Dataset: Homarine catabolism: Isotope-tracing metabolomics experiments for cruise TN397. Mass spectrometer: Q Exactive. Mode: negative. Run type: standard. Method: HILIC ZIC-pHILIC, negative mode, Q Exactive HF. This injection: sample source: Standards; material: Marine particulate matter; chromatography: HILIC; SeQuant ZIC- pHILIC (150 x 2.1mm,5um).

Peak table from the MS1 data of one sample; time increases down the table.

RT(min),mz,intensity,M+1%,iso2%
1.27,162.0778,2.5e5,-,-
1.27,123.0667,2.3e5,-,-
1.27,94.0287,2.0e5,-,-
1.27,161.0462,2.0e5,-,-
1.27,184.0624,1.9e5,-,-
1.27,160.0621,1.9e5,-,-
1.27,107.0370,1.7e5,-,-
1.27,173.0462,1.6e5,-,-
1.27,117.0199,1.5e5,-,-
1.27,165.0775,1.5e5,-,-
1.27,183.0670,1.5e5,-,-
1.27,213.0891,1.4e5,-,-
1.27,225.0892,1.4e5,-,-
1.27,140.0457,1.2e5,-,-
1.27,188.0935,1.2e5,-,-
1.27,155.0355,1.2e5,-,-
1.27,188.0574,1.1e5,-,-
1.27,143.0354,1.1e5,-,-
1.27,191.0934,1.0e5,-,-
1.27,204.0887,1.0e5,-,-
1.27,158.0716,9.6e4,-,-
1.27,125.0711,9.5e4,-,-
1.27,80.0242,8.2e4,-,-
1.27,196.0626,7.9e4,-,-
1.27,97.0032,7.8e4,-,-
1.27,178.0728,7.4e4,-,-
1.27,200.0574,7.0e4,-,-
1.27,154.0614,6.8e4,-,-
1.27,218.1046,6.8e4,-,-
1.27,172.0703,6.0e4,-,-
1.27,238.1276,6.0e4,-,-
1.27,131.0605,5.6e4,-,-
1.27,92.0130,4.7e4,-,-
1.29,112.9845,5.0e4,-,-
1.32,239.0676,1.3e5,-,-
1.32,170.9963,6.9e4,-,-
1.32,100.0029,5.8e4,-,-
1.35,115.0027,4.4e4,-,-
1.38,174.0780,1.6e5,-,-
1.38,187.0620,1.2e5,-,-
1.38,187.0734,8.9e4,-,-
1.38,237.0892,5.8e4,-,-
1.38,93.0196,5.6e4,-,-
1.38,113.0597,4.6e4,-,-
1.42,61.0359,1.4e5,-,-
1.42,171.1385,1.1e5,-,-
1.44,284.2680,1.2e5,-,-
1.44,239.0598,6.8e4,-,-
1.47,61.0269,8.2e4,-,-
1.47,146.9651,5.6e4,-,-
1.49,114.9349,7.2e4,-,-
1.49,336.3278,5.3e4,-,-
1.50,213.0887,9.2e4,-,-
1.50,196.0626,5.3e4,-,-
1.52,90.9702,4.7e4,-,-
1.53,61.0019,2.8e5,-,-
1.56,129.0296,4.8e4,-,-
1.58,86.0236,3.8e5,-,-
1.58,65.9974,3.4e5,-,-
1.58,84.0192,2.0e5,-,-
1.58,117.0199,1.1e5,-,-
1.58,119.0354,1.0e5,-,-
1.58,94.0036,9.1e4,-,-
1.58,178.0729,7.3e4,-,-
1.58,108.0444,6.6e4,-,-
1.58,126.0664,6.2e4,-,-
1.58,126.0299,6.2e4,-,-
1.58,93.0196,6.0e4,-,-
1.58,176.0823,5.9e4,-,-
1.58,193.0728,5.9e4,-,-
1.58,211.9121,4.9e4,-,-
1.58,164.0570,4.7e4,-,-
1.58,159.0306,4.5e4,-,-
1.58,139.0615,4.4e4,-,-
1.58,176.0573,4.3e4,-,-
1.58,148.0701,4.3e4,-,-
1.58,189.0889,4.0e4,-,-
1.58,158.0351,3.8e4,-,-
1.59,137.0711,5.6e4,-,-
1.61,61.0270,1.2e5,-,-
1.61,238.1278,7.4e4,-,-
1.61,239.1400,7.4e4,-,-
1.62,166.0398,9.4e4,-,-
1.62,83.0433,6.9e4,-,-
1.62,61.0099,5.6e4,-,-
1.62,123.9699,4.0e4,-,-
1.62,99.0440,3.8e4,-,-
1.64,167.0570,1.6e5,-,-
1.65,153.0186,4.1e5,-,-
1.67,249.9703,2.1e5,-,-
1.67,214.0809,1.2e5,-,-
1.67,213.0889,8.1e4,-,-
1.67,114.9351,7.5e4,-,-
1.67,107.0128,5.8e4,-,-
1.70,199.1701,6.3e4,-,-
1.71,61.1154,2.8e5,-,-
1.73,68.0243,7.0e4,-,-
1.74,147.0838,2.3e5,-,-
1.74,128.0344,7.2e4,-,-
1.74,82.9599,6.3e4,-,-
1.76,516.2814,2.0e5,-,-
1.76,71.0127,8.7e4,-,-
1.76,136.8908,4.3e4,-,-
1.78,61.0272,1.3e5,-,-
1.78,174.9854,6.4e4,-,-
1.78,336.3276,5.7e4,-,-
1.78,80.0243,5.6e4,-,-
1.79,202.9596,2.1e5,-,-
1.79,80.9157,7.5e4,-,-
1.79,157.0115,6.6e4,-,-
1.81,61.0368,8.9e4,-,-
1.81,226.9597,4.2e4,-,-
1.82,536.2671,5.4e4,-,-
1.84,205.1595,1.7e5,-,-
1.84,517.2848,9.2e4,-,-
1.84,473.2832,5.1e4,-,-
1.85,134.8937,1.3e5,-,-
1.88,96.0444,8.5e4,-,-
1.88,176.0824,7.7e4,-,-
1.90,76.9689,1.7e5,-,-
1.90,135.9701,1.0e5,-,-
1.90,211.9122,5.2e4,-,-
1.90,221.1546,4.9e4,-,-
1.91,123.9698,4.4e4,-,-
1.93,95.9750,4.5e4,-,-
1.97,171.0115,1.9e5,-,-
1.99,227.2017,5.3e4,-,-
2.00,147.0305,6.9e4,-,-
2.00,169.0514,6.5e4,-,-
2.02,93.0083,2.9e5,-,-
2.02,89.0134,2.5e5,-,-
2.02,61.0360,1.3e5,-,-
2.02,117.0193,1.2e5,-,-
2.02,214.0805,8.5e4,-,-
2.02,196.0624,8.2e4,-,-
2.02,146.0464,7.4e4,-,-
2.02,117.0448,7.4e4,-,-
2.02,143.0354,7.2e4,-,-
2.02,150.0300,7.2e4,-,-
2.02,201.0890,6.1e4,-,-
2.02,243.0999,5.7e4,-,-
2.03,137.0711,5.3e4,-,-
2.05,61.0368,7.7e4,-,-
2.05,129.0548,6.9e4,-,-
2.05,176.0573,4.7e4,-,-
2.06,159.0304,5.2e4,-,-
2.06,78.9177,4.8e4,-,-
2.08,135.0443,1.6e5,-,-
2.08,112.0142,5.5e4,-,-
2.08,217.0842,4.4e4,-,-
2.12,132.0194,4.9e4,-,-
2.12,115.0138,3.8e4,-,-
2.14,126.0299,7.9e4,-,-
2.14,100.0029,6.8e4,-,-
2.14,230.1049,5.8e4,-,-
2.14,115.0047,5.8e4,-,-
2.14,193.0727,5.7e4,-,-
2.14,200.0574,5.4e4,-,-
2.14,171.1384,5.3e4,-,-
2.14,179.0569,4.9e4,-,-
2.16,76.9868,4.4e5,-,-
2.16,175.0619,3.0e5,-,-
2.16,144.0559,2.6e5,-,-
2.16,135.0667,2.5e5,-,-
2.16,198.0782,2.0e5,-,-
2.16,174.0779,1.7e5,-,-
2.16,184.0622,1.6e5,-,-
2.16,146.0351,1.5e5,-,-
2.16,95.0603,1.5e5,-,-
2.16,160.0621,1.4e5,-,-
2.16,160.0509,1.3e5,-,-
2.16,80.0243,1.1e5,-,-
2.16,122.0713,1.1e5,-,-
2.16,201.0777,1.1e5,-,-
2.16,199.0734,1.0e5,-,-
2.16,117.0191,1.0e5,-,-
2.16,213.0892,1.0e5,-,-
2.16,115.0291,9.9e4,-,-
2.16,156.0559,9.9e4,-,-
2.16,134.0589,9.6e4,-,-
2.16,110.0713,8.0e4,-,-
2.16,94.0035,7.8e4,-,-
2.16,93.0275,7.1e4,-,-
2.16,82.9598,6.9e4,-,-
2.16,211.0735,6.9e4,-,-
2.16,146.0545,6.7e4,-,-
2.16,114.9351,6.6e4,-,-
2.16,97.0032,5.7e4,-,-
2.16,152.0822,5.3e4,-,-
2.16,123.0302,4.5e4,-,-
2.16,206.0464,4.1e4,-,-
2.17,68.0242,9.0e4,-,-
2.17,336.3278,6.0e4,-,-
2.17,178.0727,4.6e4,-,-
2.17,237.0894,4.4e4,-,-
2.17,119.0479,4.1e4,-,-
2.17,223.0735,3.8e4,-,-
2.19,178.0616,5.0e4,-,-
2.20,61.0016,2.7e5,-,-
2.22,108.0192,2.9e5,-,-
2.22,104.0243,2.1e5,-,-
2.22,84.0273,1.4e5,-,-
2.22,93.0180,1.0e5,-,-
2.22,117.0198,9.2e4,-,-
2.22,155.0355,8.4e4,-,-
2.22,110.0237,8.4e4,-,-
2.22,119.0354,7.6e4,-,-
2.22,96.0192,7.3e4,-,-
2.22,99.0553,7.1e4,-,-
2.22,228.0888,6.6e4,-,-
2.22,117.9276,6.1e4,-,-
2.22,229.0845,5.5e4,-,-
2.22,137.0540,5.3e4,-,-
2.22,191.0568,4.9e4,-,-
2.23,116.9275,4.4e5,-,-
2.23,93.0003,2.2e5,-,-
2.23,74.9896,1.7e5,-,-
2.23,79.0290,9.0e4,-,-
2.23,241.0731,7.4e4,-,-
2.25,152.9966,3.5e5,-,-
2.25,114.9352,5.2e4,-,-
2.25,293.1765,5.1e4,-,-
2.28,202.0722,2.3e5,-,-
2.29,122.0349,2.9e5,-,-
2.29,61.0030,1.3e5,-,-
2.29,112.0394,1.1e5,-,-
2.31,156.0295,3.6e5,-,-
2.31,100.0757,2.9e5,-,-
2.31,134.8937,1.5e5,-,-
2.31,117.0547,5.5e4,-,-
2.32,214.0805,1.1e5,-,-
2.32,129.0296,5.7e4,-,-
2.32,115.0058,4.1e4,-,-
2.32,283.6372,3.8e4,-,-
2.34,81.9520,5.4e4,-,-
2.35,79.9562,4.3e5,-,-
2.35,124.0105,1.2e5,-,-
2.35,334.1004,9.0e4,-,-
2.35,170.9964,7.1e4,-,-
2.37,117.0911,5.6e4,-,-
2.38,109.0284,8.7e4,-,-
2.38,269.0139,6.7e4,-,-
2.41,228.0697,6.5e4,-,-
2.43,169.0976,2.0e5,-,-
2.45,78.9178,3.8e4,-,-
2.46,122.0349,2.6e5,-,-
2.46,248.7663,6.8e4,-,-
2.46,211.9121,6.0e4,-,-
2.46,122.9392,4.3e4,-,-
2.48,68.0242,7.2e4,-,-
2.48,212.2356,5.2e4,-,-
2.48,154.0614,5.1e4,-,-
2.51,124.0145,3.1e5,-,-
2.51,137.0540,3.9e4,-,-
2.52,88.0393,3.9e4,-,-
2.54,169.0136,1.1e5,-,-
2.54,114.0550,3.9e4,-,-
2.55,93.0196,5.8e4,-,-
2.55,94.0036,5.6e4,-,-
2.55,150.0300,5.3e4,-,-
2.55,243.0999,4.3e4,-,-
2.55,191.0569,4.2e4,-,-
2.57,153.9808,1.4e5,-,-
2.57,80.0106,4.5e4,-,-
2.57,115.0058,4.4e4,-,-
2.57,199.1701,4.2e4,-,-
2.57,178.0617,3.9e4,-,-
2.58,187.0733,5.7e4,-,-
2.60,90.9702,5.5e4,-,-
2.60,103.0390,4.5e4,-,-
2.61,201.0882,9.2e4,-,-
2.61,114.9350,4.5e4,-,-
2.63,196.0625,5.6e4,-,-
2.63,147.0303,5.3e4,-,-
2.64,91.0389,4.4e4,-,-
2.64,132.0193,4.1e4,-,-
2.66,117.0191,7.1e4,-,-
2.66,115.0503,7.1e4,-,-
2.67,122.0350,3.8e5,-,-
2.67,164.0458,7.4e4,-,-
2.67,143.0354,6.5e4,-,-
2.67,74.9927,5.8e4,-,-
2.67,200.0574,5.3e4,-,-
2.67,141.0660,4.5e4,-,-
2.67,83.0433,4.1e4,-,-
2.71,222.9698,4.7e4,-,-
2.74,116.9334,7.6e4,-,-
2.75,114.9352,1.1e5,-,-
2.75,337.9063,6.8e4,-,-
2.75,139.9373,3.9e4,-,-
2.77,213.0886,9.2e4,-,-
2.77,191.0933,7.7e4,-,-
2.77,125.0711,6.7e4,-,-
2.77,100.0029,5.6e4,-,-
2.77,126.0299,3.8e4,-,-
2.78,121.0397,3.3e5,-,-
2.78,91.0389,5.5e4,-,-
2.80,93.0335,3.1e5,-,-
2.80,99.0553,4.0e4,-,-
2.81,72.9919,7.6e4,-,-
2.81,119.0353,5.4e4,-,-
2.86,147.0304,5.4e4,-,-
2.86,88.0393,5.1e4,-,-
2.90,164.0570,3.8e4,-,-
2.92,214.0809,1.0e5,-,-
2.92,238.1277,5.7e4,-,-
2.92,176.0572,5.4e4,-,-
2.95,91.0389,4.4e4,-,-
2.95,103.0290,3.8e4,-,-
2.96,116.0344,3.8e4,-,-
2.98,142.0402,9.6e4,-,-
2.98,117.0191,7.7e4,-,-
2.98,61.0368,7.7e4,-,-
2.98,149.0825,7.3e4,-,-
2.98,125.0711,6.8e4,-,-
2.98,191.0569,5.2e4,-,-
2.98,100.0029,5.0e4,-,-
2.99,61.0271,1.0e5,-,-
2.99,94.0035,6.8e4,-,-
2.99,134.0544,5.0e4,-,-
3.01,114.9351,7.8e4,-,-
3.01,210.0783,7.4e4,-,-
3.01,171.1384,6.5e4,-,-
3.01,218.1047,5.9e4,-,-
3.01,83.0433,5.8e4,-,-
3.01,110.0713,5.8e4,-,-
3.01,114.0550,4.9e4,-,-
3.01,473.2836,4.8e4,-,-
3.03,176.0823,6.9e4,-,-
3.03,164.0651,5.2e4,-,-
3.04,145.0691,8.5e4,-,-
3.04,93.0276,7.4e4,-,-
3.04,99.0553,4.9e4,-,-
3.06,88.0393,6.1e4,-,-
3.06,147.0304,5.9e4,-,-
3.06,132.0386,3.9e4,-,-
3.07,122.0350,4.2e5,-,-
3.07,112.0506,9.4e4,-,-
3.07,93.0447,7.9e4,-,-
3.07,199.0735,6.9e4,-,-
3.07,93.0196,5.3e4,-,-
3.09,139.9371,5.2e4,-,-
3.09,127.0390,4.2e4,-,-
3.10,61.0042,8.7e4,-,-
3.10,293.1765,7.9e4,-,-
3.10,129.0548,6.1e4,-,-
3.10,193.0728,4.6e4,-,-
3.10,96.9837,4.5e4,-,-
3.12,191.0932,7.3e4,-,-
3.12,146.9651,4.8e4,-,-
3.12,226.9377,4.0e4,-,-
3.13,119.0353,8.7e4,-,-
3.13,336.3277,7.0e4,-,-
3.13,121.0590,6.3e4,-,-
3.13,169.0513,5.9e4,-,-
3.15,80.9157,7.6e4,-,-
3.15,228.0889,6.6e4,-,-
3.15,110.0237,6.1e4,-,-
3.15,149.0542,4.7e4,-,-
3.18,61.0018,3.3e5,-,-
3.18,93.0194,7.0e4,-,-
3.18,211.0735,6.3e4,-,-
3.18,123.0303,4.7e4,-,-
3.18,176.0936,4.3e4,-,-
3.19,239.1060,7.9e4,-,-
3.21,210.0592,1.7e5,-,-
3.21,114.9351,7.8e4,-,-
3.21,114.0550,4.4e4,-,-
3.22,61.0276,5.6e4,-,-
3.22,108.0444,5.1e4,-,-
3.22,158.0351,4.5e4,-,-
3.24,196.0624,8.0e4,-,-
3.24,221.1545,7.0e4,-,-
3.24,187.0733,6.4e4,-,-
3.24,157.0114,5.8e4,-,-
3.24,239.1128,4.9e4,-,-
3.24,283.6377,4.4e4,-,-
3.24,181.0505,4.2e4,-,-
3.25,136.9904,1.0e5,-,-
3.25,117.0910,6.5e4,-,-
3.25,239.1400,6.3e4,-,-
3.25,199.1700,5.4e4,-,-
3.25,212.2361,4.8e4,-,-
3.27,93.0335,3.7e5,-,-
3.27,311.1691,5.6e4,-,-
3.30,108.0192,2.7e5,-,-
3.30,151.0617,1.0e5,-,-
3.30,125.0710,7.7e4,-,-
3.30,179.0568,6.4e4,-,-
3.30,141.0661,6.2e4,-,-
3.30,249.1781,5.6e4,-,-
3.30,99.0553,5.0e4,-,-
3.30,227.1049,5.0e4,-,-
3.30,211.9119,4.9e4,-,-
3.30,106.0973,4.6e4,-,-
3.30,103.0390,4.1e4,-,-
3.31,71.0127,8.5e4,-,-
3.33,61.1153,2.6e5,-,-
3.33,112.9982,1.3e5,-,-
3.34,112.0142,6.0e4,-,-
